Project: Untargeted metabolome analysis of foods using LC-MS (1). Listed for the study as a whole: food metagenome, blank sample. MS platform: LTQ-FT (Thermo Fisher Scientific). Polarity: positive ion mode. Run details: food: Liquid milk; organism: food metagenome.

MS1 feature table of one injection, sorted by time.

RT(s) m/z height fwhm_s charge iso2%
2701 674.480 2.7e4 61 - -
2703 872.255 3.2e5 9 1 35
2703 1245.650 3.0e5 15 - -
2703 1453.259 2.7e5 11 3 -
2703 1090.194 2.0e5 13 1 -
2703 643.526 1.9e5 16 - -
2703 793.870 1.9e5 11 1 -
2703 643.358 1.8e5 18 2 -
2703 969.060 1.8e5 9 1 18
2703 1245.996 1.4e5 13 - -
2703 1246.285 1.3e5 13 - -
2703 613.795 1.2e5 28 - -
2703 1245.851 1.1e5 13 - -
2703 965.039 9.8e4 26 - -
2703 1246.429 9.7e4 13 - -
2703 964.787 8.9e4 18 - -
2703 1453.096 8.4e4 13 3 -
2703 552.420 8.4e4 14 - -
2703 878.247 7.6e4 13 - -
2703 872.414 7.6e4 14 2 -
2703 921.080 6.7e4 14 - -
2703 424.938 6.7e4 29 - -
2703 1097.308 6.6e4 16 - -
2703 394.588 6.5e4 31 - -
2703 888.342 6.3e4 18 - -
2703 671.660 6.2e4 7 - -
2703 1380.983 5.8e4 44 - -
2703 975.160 5.6e4 15 - -
2703 671.349 5.5e4 13 - -
2703 920.677 5.4e4 45 - -
2703 671.505 4.9e4 16 - -
2703 502.200 4.7e4 35 - -
2703 795.235 4.6e4 18 - -
2703 965.290 4.6e4 15 - -
2703 1097.185 4.5e4 20 - -
2703 1104.801 4.3e4 45 - -
2703 1095.189 4.0e4 18 - -
2703 876.452 3.7e4 13 - -
2703 876.851 3.5e4 7 - -
2703 1348.912 3.5e4 101 - -
